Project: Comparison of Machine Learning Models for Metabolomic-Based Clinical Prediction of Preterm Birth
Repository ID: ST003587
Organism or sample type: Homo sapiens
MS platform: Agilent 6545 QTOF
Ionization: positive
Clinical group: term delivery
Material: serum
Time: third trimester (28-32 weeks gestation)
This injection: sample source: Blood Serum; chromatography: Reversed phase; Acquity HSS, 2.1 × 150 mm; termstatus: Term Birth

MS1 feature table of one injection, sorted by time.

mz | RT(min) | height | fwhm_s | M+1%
423.198 | 6.96 | 3.1e2 | 3 | -
279.039 | 6.96 | 4.0e2 | 2 | -
233.115 | 6.96 | 3.2e2 | 2 | -
381.187 | 6.97 | 2.5e2 | 2 | -
313.161 | 6.98 | 2.5e2 | 2 | -
337.162 | 6.99 | 2.6e2 | 3 | -
237.109 | 7.01 | 3.8e2 | 6 | -
265.104 | 7.01 | 3.5e2 | 3 | -
90.976 | 7.01 | 2.9e2 | 4 | -
253.140 | 7.02 | 4.9e2 | 4 | -
140.068 | 7.02 | 2.9e2 | 5 | -
167.013 | 7.03 | 3.1e2 | 15 | -
131.929 | 7.04 | 3.9e2 | 16 | -
233.114 | 7.04 | 3.7e2 | 3 | -
263.161 | 7.05 | 3.0e2 | 4 | -
943.989 | 7.06 | 3.3e2 | 12 | -
339.141 | 7.06 | 2.6e2 | 3 | -
249.146 | 7.07 | 4.0e2 | 14 | -
321.166 | 7.07 | 2.5e2 | 3 | -
381.187 | 7.07 | 3.3e2 | 8 | -
69.495 | 7.08 | 3.7e2 | 12 | -
103.955 | 7.08 | 3.2e2 | 6 | -
579.370 | 7.08 | 4.3e2 | 8 | -
535.345 | 7.08 | 2.9e2 | 6 | -
124.087 | 7.08 | 2.4e2 | 5 | -
253.105 | 7.09 | 5.9e2 | 5 | -
88.509 | 7.09 | 4.6e2 | 82 | -
251.125 | 7.09 | 3.4e2 | 4 | -
90.976 | 7.09 | 3.3e2 | 4 | -
236.162 | 7.09 | 1.1e3 | 9 | -
279.156 | 7.09 | 7.2e2 | 5 | -
104.008 | 7.09 | 3.1e2 | 3 | -
254.173 | 7.09 | 2.9e2 | 2 | -
623.396 | 7.10 | 3.8e2 | 8 | -
131.929 | 7.11 | 5.1e2 | 78 | -
67.996 | 7.11 | 2.9e2 | 8 | -
311.182 | 7.12 | 3.5e2 | 3 | -
311.145 | 7.12 | 2.7e2 | 5 | -
214.918 | 7.12 | 3.6e2 | 4 | -
295.152 | 7.12 | 2.8e2 | 3 | -
253.177 | 7.13 | 4.5e2 | 4 | -
265.141 | 7.13 | 3.4e2 | 10 | -
251.162 | 7.13 | 3.4e2 | 3 | -
87.924 | 7.13 | 2.8e2 | 4 | -
667.421 | 7.14 | 3.9e2 | 10 | -
341.193 | 7.14 | 1.0e3 | 5 | -
263.125 | 7.14 | 5.2e2 | 4 | -
490.296 | 7.15 | 4.2e2 | 4 | -
423.198 | 7.15 | 5.3e2 | 3 | -
367.218 | 7.15 | 3.6e2 | 7 | -
205.120 | 7.16 | 1.2e3 | 3 | -
163.075 | 7.16 | 8.6e2 | 9 | -
270.206 | 7.16 | 6.7e2 | 4 | -
292.189 | 7.17 | 6.8e2 | 3 | -
389.233 | 7.17 | 5.5e2 | 8 | -
411.245 | 7.17 | 5.4e2 | 10 | -
711.448 | 7.17 | 2.7e2 | 5 | -
359.137 | 7.18 | 8.3e2 | 4 | -
320.182 | 7.18 | 3.4e2 | 2 | -
227.059 | 7.18 | 8.1e2 | 3 | -
185.569 | 7.18 | 5.7e2 | 4 | -
294.159 | 7.18 | 4.2e2 | 2 | -
382.144 | 7.18 | 3.8e2 | 3 | -
477.284 | 7.18 | 3.8e2 | 7 | -
571.343 | 7.19 | 8.2e2 | 2 | -
329.104 | 7.19 | 6.0e2 | 4 | -
593.326 | 7.19 | 5.5e2 | 3 | -
171.101 | 7.19 | 5.1e2 | 2 | -
455.271 | 7.19 | 4.6e2 | 9 | -
254.247 | 7.19 | 4.4e2 | 3 | -
263.161 | 7.19 | 4.1e2 | 4 | -
158.154 | 7.19 | 3.9e2 | 3 | -
239.163 | 7.19 | 4.7e2 | 3 | -
328.096 | 7.19 | 4.5e2 | 3 | -
311.145 | 7.19 | 3.9e2 | 6 | -
125.095 | 7.19 | 3.1e2 | 3 | -
433.259 | 7.20 | 5.5e2 | 10 | -
157.572 | 7.20 | 3.8e2 | 3 | -
373.219 | 7.21 | 5.4e2 | 7 | -
239.127 | 7.22 | 3.4e2 | 5 | -
478.352 | 7.24 | 3.5e2 | 2 | -
369.187 | 7.25 | 3.9e2 | 6 | -
122.097 | 7.25 | 2.5e2 | 7 | -
320.101 | 7.25 | 5.2e2 | 3 | -
131.001 | 7.26 | 1.0e3 | 4 | -
127.112 | 7.26 | 8.4e2 | 4 | -
327.140 | 7.26 | 8.4e2 | 7 | -
172.028 | 7.26 | 4.9e2 | 3 | -
167.143 | 7.26 | 4.0e2 | 2 | -
57.069 | 7.26 | 2.9e2 | 3 | -
238.133 | 7.26 | 8.8e2 | 2 | -
188.000 | 7.26 | 6.6e2 | 4 | -
170.083 | 7.26 | 4.7e2 | 3 | -
313.097 | 7.26 | 4.2e2 | 2 | -
150.072 | 7.26 | 3.7e2 | 3 | -
219.159 | 7.27 | 5.6e2 | 4 | -
263.120 | 7.27 | 5.2e2 | 7 | -
345.223 | 7.28 | 3.9e2 | 6 | -
445.277 | 7.28 | 5.2e2 | 6 | -
112.956 | 7.28 | 3.9e2 | 29 | -
